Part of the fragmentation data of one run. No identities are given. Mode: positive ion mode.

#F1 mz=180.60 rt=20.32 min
105.05 11
122.78 5
138.81 5
148.70 23
153.08 20
154.95 4
162.66 100
163.62 36
180.76 3

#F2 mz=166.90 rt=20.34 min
73.57 3
106.65 14
119.89 64
121.26 24
133.33 5
134.76 100
148.92 62
152.61 94

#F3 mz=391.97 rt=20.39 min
148.99 100
149.97 4
163.04 3
166.75 44
167.83 3
180.66 5
259.95 3
260.59 9
277.99 6
278.82 63

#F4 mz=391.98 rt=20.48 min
112.59 3
149.00 100
149.98 3
162.99 3
166.75 52
180.66 4
259.31 2
260.45 13
277.99 3
278.76 53

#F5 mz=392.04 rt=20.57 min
112.80 2
149.01 100
163.09 7
165.70 2
166.78 50
167.78 2
180.77 5
260.07 12
260.74 8
278.73 63

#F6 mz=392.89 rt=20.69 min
149.04 100
150.02 48
163.02 4
166.01 6
166.80 46
167.75 22
260.64 10
261.49 12
278.79 34
279.74 58

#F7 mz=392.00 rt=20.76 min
148.21 2
149.03 100
150.16 3
162.90 4
166.76 46
180.70 4
260.35 10
277.82 4
278.76 68
279.78 3

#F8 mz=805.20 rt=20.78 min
356.79 6
408.91 10
413.10 100
414.04 71
434.40 13
510.50 8
549.66 5
645.40 5
685.35 6
725.31 14

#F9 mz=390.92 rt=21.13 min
148.41 3
149.03 100
163.02 3
166.73 57
180.78 4
260.02 9
260.62 6
278.71 73

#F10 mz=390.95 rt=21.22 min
112.67 4
149.01 100
166.77 41
180.82 4
260.47 17
278.68 57

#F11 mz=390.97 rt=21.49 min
112.76 5
149.00 100
163.04 3
166.77 52
180.82 4
260.52 18
277.96 4
278.74 68

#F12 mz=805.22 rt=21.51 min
412.52 5
413.14 100
414.18 90
424.26 5
525.17 4
541.61 10
656.72 3
725.62 14
750.43 4
773.25 4

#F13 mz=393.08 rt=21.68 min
149.03 100
150.03 56
150.88 8
166.79 51
167.72 25
260.52 7
261.50 19
278.77 23
279.76 60
280.79 9

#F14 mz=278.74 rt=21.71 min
144.34 13
148.85 69
166.67 98
185.98 18
204.16 100
204.81 33
237.09 27
246.72 55
250.90 27
264.78 14

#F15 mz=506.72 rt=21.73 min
182.96 18
226.65 5
230.96 7
407.04 58
474.50 25
485.14 9
488.47 13
495.95 24
498.91 100
506.46 83

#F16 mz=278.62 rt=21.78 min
148.92 34
166.83 100
178.84 10
204.42 61
208.49 8
231.96 16
249.67 6
250.69 18
254.24 13
278.71 14

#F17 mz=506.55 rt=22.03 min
208.81 39
282.90 45
343.66 34
350.12 67
365.77 38
393.41 48
400.96 47
407.08 100
407.73 27
429.14 28

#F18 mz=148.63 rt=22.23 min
102.73 2
114.84 2
115.65 7
116.69 100
126.51 5
134.57 29
148.46 17

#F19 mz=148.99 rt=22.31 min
72.70 9
90.15 9
102.12 6
116.62 100
117.74 5
129.93 6
130.81 2
134.58 42
135.41 5
148.64 22

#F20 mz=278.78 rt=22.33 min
148.80 38
166.58 72
168.79 5
180.47 14
204.68 100
234.16 4
247.88 7
250.18 14
255.32 18
264.61 13

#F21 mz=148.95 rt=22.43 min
73.15 2
79.96 3
84.79 3
102.67 3
105.13 5
116.09 5
116.69 100
129.90 11
134.47 27
148.68 20

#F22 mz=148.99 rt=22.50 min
72.75 2
104.90 3
107.15 2
108.37 3
116.05 13
116.69 100
120.64 6
133.49 3
134.61 14
148.69 12

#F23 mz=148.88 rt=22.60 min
115.50 7
116.62 100
120.09 2
132.08 4
133.61 3
134.56 31
148.54 19

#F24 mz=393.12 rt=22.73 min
149.04 100
150.04 67
151.02 12
166.68 56
167.80 27
260.56 25
261.45 13
278.78 28
279.77 75
280.66 14

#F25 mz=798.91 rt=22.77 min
467.24 25
530.13 43
559.00 19
603.45 100
604.06 11
642.02 8
668.86 46
734.80 10
744.80 4
777.26 14

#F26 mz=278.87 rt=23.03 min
120.55 11
148.89 63
166.68 72
188.68 8
203.07 15
204.67 100
261.04 4

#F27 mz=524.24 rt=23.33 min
199.03 31
228.21 29
327.51 32
333.98 23
396.74 100
411.62 28
485.63 71
493.38 26
494.93 38
504.90 70

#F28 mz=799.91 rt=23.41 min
364.68 31
450.31 69
616.84 60
646.78 88
663.61 20
672.54 23
701.62 25
745.33 28
781.13 100
787.30 19

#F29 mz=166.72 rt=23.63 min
106.73 18
120.10 53
133.61 8
134.74 100
138.55 10
148.88 93
151.46 9
152.55 69
162.96 19
166.63 24

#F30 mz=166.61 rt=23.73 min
104.65 6
119.89 44
120.96 29
133.77 29
134.70 49
148.93 100
151.58 7
152.66 37
162.95 10
166.64 26

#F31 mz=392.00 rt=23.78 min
112.63 4
149.03 100
162.86 3
165.97 2
166.74 64
180.67 2
260.42 13
278.74 69
279.88 3

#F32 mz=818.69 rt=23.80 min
480.11 60
654.11 20
663.03 16
751.45 17
755.35 100
771.61 52
798.81 5
800.31 24
811.92 77

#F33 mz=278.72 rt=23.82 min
115.98 15
149.02 64
166.80 83
196.87 13
204.65 100
221.02 9
235.89 35
237.49 30
246.18 8
260.68 28

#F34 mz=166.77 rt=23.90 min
119.95 60
120.98 30
133.68 3
134.81 74
138.03 6
148.93 100
152.59 58
162.42 7
166.49 44

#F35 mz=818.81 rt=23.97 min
402.12 42
428.24 83
505.40 97
678.92 34
705.80 99
718.74 30
719.43 22
759.86 99
782.67 25
819.16 100

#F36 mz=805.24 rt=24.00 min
301.81 4
413.09 100
414.19 61
489.88 19
507.34 12
546.22 5
654.49 7
656.05 12
739.07 5
766.98 4

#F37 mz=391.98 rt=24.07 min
112.67 2
149.00 100
162.97 5
166.72 48
180.69 5
260.41 17
278.72 67

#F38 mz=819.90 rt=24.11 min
343.85 15
464.03 7
470.19 69
691.80 25
693.04 11
733.66 37
758.45 21
773.15 100
787.34 77
799.42 30

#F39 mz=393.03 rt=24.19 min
149.00 100
150.03 43
151.10 4
162.87 5
166.76 43
167.80 22
260.44 14
261.44 9
278.80 29
279.83 45

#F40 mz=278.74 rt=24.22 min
105.73 12
149.02 32
166.78 33
180.94 16
204.61 100
235.80 4
246.62 8
260.71 13
264.54 7

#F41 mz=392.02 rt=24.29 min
112.59 3
149.00 100
149.88 3
162.86 3
166.74 51
180.74 4
260.06 7
260.67 13
278.72 72
279.79 2

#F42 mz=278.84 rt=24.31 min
112.37 9
148.91 54
166.72 100
180.16 17
204.05 10
204.70 59
222.69 22
251.03 39
260.84 11
263.75 10

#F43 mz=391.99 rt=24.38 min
112.56 7
149.01 100
150.02 5
162.95 3
166.73 56
180.69 4
259.67 3
260.50 19
278.74 75
279.75 3

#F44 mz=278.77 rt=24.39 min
149.03 35
166.72 100
204.72 77
228.77 2
231.93 6
234.63 25
236.03 4
245.81 6
264.66 24
278.38 9

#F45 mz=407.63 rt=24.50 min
148.95 57
165.12 46
186.80 43
260.09 42
294.82 29
343.58 36
382.09 37
390.89 100
393.56 39
398.82 99

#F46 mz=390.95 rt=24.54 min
112.48 4
149.02 100
163.05 4
166.75 56
180.68 6
260.37 17
278.72 64

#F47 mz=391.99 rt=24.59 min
148.98 100
149.94 3
162.97 5
166.78 52
167.98 3
180.77 5
260.52 14
277.82 3
278.74 65
279.77 2

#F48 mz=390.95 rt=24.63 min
112.60 2
149.00 100
163.01 4
166.74 47
180.74 2
259.44 3
260.49 12
277.92 2
278.72 80

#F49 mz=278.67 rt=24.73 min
166.80 36
180.96 8
204.77 100
235.81 19
237.17 15
260.05 11
260.71 16
262.80 10
266.46 8
278.98 25

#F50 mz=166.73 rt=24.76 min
71.76 3
106.98 3
110.63 4
119.83 20
134.68 27
148.98 100
149.87 7
151.12 7
152.60 41
166.64 14

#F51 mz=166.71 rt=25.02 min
119.80 20
120.98 6
133.11 8
134.70 18
148.96 100
151.77 3
152.62 15
162.72 6
166.72 5

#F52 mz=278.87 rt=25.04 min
148.98 66
166.83 100
175.91 12
181.00 20
204.55 46
223.01 10
246.46 10
259.96 7
262.65 12
264.21 5

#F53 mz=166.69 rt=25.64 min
109.88 3
120.07 5
138.87 4
148.21 16
148.96 100
152.58 27
166.60 10

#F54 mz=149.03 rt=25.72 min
101.98 11
116.58 100
131.25 3
133.60 4
134.50 9

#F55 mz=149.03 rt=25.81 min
101.79 9
116.65 100
129.79 6
133.70 9
134.56 24

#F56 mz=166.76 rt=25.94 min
119.37 14
120.07 82
120.89 8
133.73 3
134.85 27
138.67 4
149.01 100
152.47 24
162.89 4
166.73 11

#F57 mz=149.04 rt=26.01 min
116.14 18
116.77 100
120.82 6
129.85 14
131.99 3
134.58 34
148.82 8
149.44 5

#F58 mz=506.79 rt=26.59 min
281.77 39
310.96 58
340.92 100
349.87 92
352.75 35
365.95 59
387.30 80
400.11 46
474.89 50
493.01 34

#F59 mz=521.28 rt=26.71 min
253.77 14
296.87 17
297.87 17
349.99 18
351.30 14
365.63 19
394.98 16
407.45 24
409.60 100
502.79 15

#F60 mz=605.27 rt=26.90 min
328.23 15
409.04 12
426.07 24
463.96 13
482.85 15
493.10 65
549.12 40
549.77 22
595.00 100
596.00 20

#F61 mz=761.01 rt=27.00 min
282.80 45
298.61 100
357.82 66
358.92 79
360.28 76
431.00 52
504.54 100
571.93 78
678.83 55
761.22 47

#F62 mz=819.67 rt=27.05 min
284.83 21
413.11 18
433.69 30
487.41 17
637.42 19
672.52 71
715.66 21
802.48 21
818.11 100
819.69 22

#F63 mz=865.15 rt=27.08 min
334.64 35
352.40 22
370.46 15
380.30 13
474.97 81
490.63 14
491.62 28
492.54 21
505.78 27
506.43 100

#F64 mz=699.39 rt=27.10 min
294.88 25
320.83 37
386.83 35
474.70 55
516.45 36
586.85 92
591.86 100
634.06 25
681.35 52
699.30 57

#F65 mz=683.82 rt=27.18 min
266.86 4
340.98 8
342.11 4
354.87 19
358.44 64
372.63 25
386.35 4
428.83 100
460.29 9
661.20 5

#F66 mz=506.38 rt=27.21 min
144.72 61
237.11 43
289.03 20
349.38 74
370.96 27
390.18 26
393.31 72
489.42 100
503.08 59
506.25 63

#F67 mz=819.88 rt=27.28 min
359.48 73
412.98 59
493.06 51
637.38 49
660.06 52
701.77 47
729.48 62
773.07 100
790.43 67
802.51 40

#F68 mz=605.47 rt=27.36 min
278.84 12
362.35 18
425.58 43
482.71 21
492.96 23
493.65 30
514.15 11
549.27 62
595.06 100
596.03 13

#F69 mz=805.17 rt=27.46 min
334.46 7
361.86 4
413.14 78
414.05 100
547.08 4
609.03 8
704.31 4
718.51 5
741.15 3
759.02 11

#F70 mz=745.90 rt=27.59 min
281.91 46
366.00 83
453.52 12
506.38 100
529.18 29
634.74 29
671.04 9
686.39 48
709.72 67
712.98 10

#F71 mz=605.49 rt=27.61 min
313.71 20
369.60 15
425.70 36
464.13 8
482.95 12
493.16 56
514.08 11
549.21 81
594.98 100
596.05 17

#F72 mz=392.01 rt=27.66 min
112.64 2
149.00 100
150.21 4
166.75 45
180.82 3
260.52 10
278.04 6
278.76 60
279.70 2

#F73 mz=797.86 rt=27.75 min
485.14 20
546.31 38
604.18 28
641.26 18
653.91 21
659.22 14
686.40 15
761.36 100
762.22 24
766.48 16

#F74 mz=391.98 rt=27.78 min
112.62 2
149.00 100
162.93 5
166.75 55
167.80 3
180.83 4
259.47 2
260.44 16
278.75 81
279.75 2

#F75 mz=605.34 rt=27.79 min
334.73 10
369.58 20
410.08 11
425.52 43
478.50 13
482.93 19
493.07 43
549.03 35
595.06 100
600.87 12

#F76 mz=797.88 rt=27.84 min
527.15 100
555.27 37
557.49 63
579.17 58
609.88 83
649.89 22
758.96 38
760.28 28
764.95 88
779.31 19

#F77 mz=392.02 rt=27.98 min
112.74 4
149.01 100
163.00 3
166.71 47
260.54 15
277.88 3
278.75 60

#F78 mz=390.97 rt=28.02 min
112.67 3
149.01 100
163.05 6
166.15 2
166.77 52
180.72 2
260.30 17
278.70 68

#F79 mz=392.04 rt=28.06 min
112.67 3
149.03 100
162.98 4
166.71 59
180.63 5
259.77 4
260.54 15
278.70 80

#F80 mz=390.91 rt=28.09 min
112.55 4
149.02 100
163.04 4
166.74 58
180.67 4
259.44 3
260.47 16
277.79 2
278.71 73

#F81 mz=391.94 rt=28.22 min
112.73 3
149.00 100
162.98 3
166.78 56
180.73 2
260.44 17
277.97 5
278.76 71

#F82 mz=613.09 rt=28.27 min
313.79 32
323.69 20
386.56 25
462.80 100
468.78 28
494.41 27
498.67 34
530.01 18
575.18 56
608.98 17

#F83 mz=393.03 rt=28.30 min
149.02 100
150.02 87
151.15 10
166.71 81
167.77 37
260.61 12
261.54 10
278.83 37
279.82 64
280.75 25

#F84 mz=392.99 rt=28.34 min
149.05 100
150.06 45
151.14 6
166.76 46
167.80 32
260.50 12
261.61 18
278.83 31
279.78 44
280.86 7

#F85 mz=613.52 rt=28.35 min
321.65 30
361.92 22
377.39 38
438.09 32
462.91 72
476.82 47
496.66 39
498.78 67
574.92 100
576.22 26

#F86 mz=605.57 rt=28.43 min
306.34 9
362.37 7
369.96 13
410.22 8
425.61 12
482.92 13
493.14 45
549.30 46
594.96 100
595.99 14

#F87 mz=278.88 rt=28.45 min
123.14 9
149.04 78
164.93 4
166.72 100
194.16 10
203.95 13
206.85 14
222.95 11

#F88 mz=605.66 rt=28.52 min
278.91 7
362.34 13
418.41 13
425.82 10
437.15 7
482.90 35
493.24 55
549.32 38
595.07 100
596.02 18

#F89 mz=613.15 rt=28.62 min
238.74 23
361.73 37
417.49 24
462.90 100
498.06 33
498.87 37
511.70 19
523.21 21
575.06 48
609.00 23

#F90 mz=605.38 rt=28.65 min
306.53 10
410.18 6
417.74 11
425.98 15
437.06 6
483.02 20
493.06 53
549.28 57
595.05 100
596.01 15

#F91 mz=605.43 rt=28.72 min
381.45 9
410.54 13
417.83 10
425.55 16
437.13 14
482.92 23
493.13 38
549.27 41
595.08 100
596.05 11

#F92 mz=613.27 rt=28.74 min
310.65 18
333.32 16
436.99 25
462.12 30
462.97 85
480.69 21
496.85 26
498.44 26
529.26 16
575.16 100

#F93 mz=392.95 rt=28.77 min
149.02 100
150.03 38
150.95 6
166.78 56
167.78 30
260.31 6
261.48 16
277.91 3
278.87 33
279.85 53

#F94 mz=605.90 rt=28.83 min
362.59 10
369.54 12
410.41 11
417.54 11
418.61 15
482.97 18
493.19 41
549.28 55
595.01 100
596.03 23

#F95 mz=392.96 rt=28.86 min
149.01 100
150.03 71
166.73 59
167.77 19
259.73 4
260.66 11
261.52 17
278.78 40
279.77 69
280.70 5

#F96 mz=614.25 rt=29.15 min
265.77 35
344.58 81
388.35 31
456.84 63
463.11 58
465.33 58
499.16 60
568.88 100
576.14 36
610.91 44

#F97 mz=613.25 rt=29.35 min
341.96 34
461.87 28
462.91 73
480.77 32
497.95 46
498.95 50
523.11 39
575.00 100
609.43 32
610.95 32

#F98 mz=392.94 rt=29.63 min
112.38 4
149.03 100
150.01 65
166.75 54
167.76 24
259.61 4
260.49 9
261.36 17
278.68 41
279.77 55

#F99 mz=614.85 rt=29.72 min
194.62 30
257.18 13
344.49 27
345.12 15
348.94 15
386.76 15
456.91 30
462.48 21
569.08 100
570.08 24

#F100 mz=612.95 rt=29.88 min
248.69 51
284.52 45
436.92 36
462.23 98
463.02 87
496.82 49
499.01 44
500.42 47
574.83 100
591.92 54

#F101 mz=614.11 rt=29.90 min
343.67 27
418.61 46
454.85 28
456.95 44
463.96 63
498.76 31
569.01 100
575.34 29
576.14 33
610.93 38

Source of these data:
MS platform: LCQ Advantage
Study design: Pseudomonas aeruginosa PA14 was grown with or without the bile acid taurolithocholic acid (TLCA) to see how it alters specialized metabolism. Extracts were separated into fractions A-G and analysed by tandem MS, with media-only and media plus TLCA controls.
Treatment: untreated
Run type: medium control
Title: Biofilm inhibitor taurolithocholic acid alters colony morphology, specialized metabolism, and virulence of Pseudomonas aeruginosa
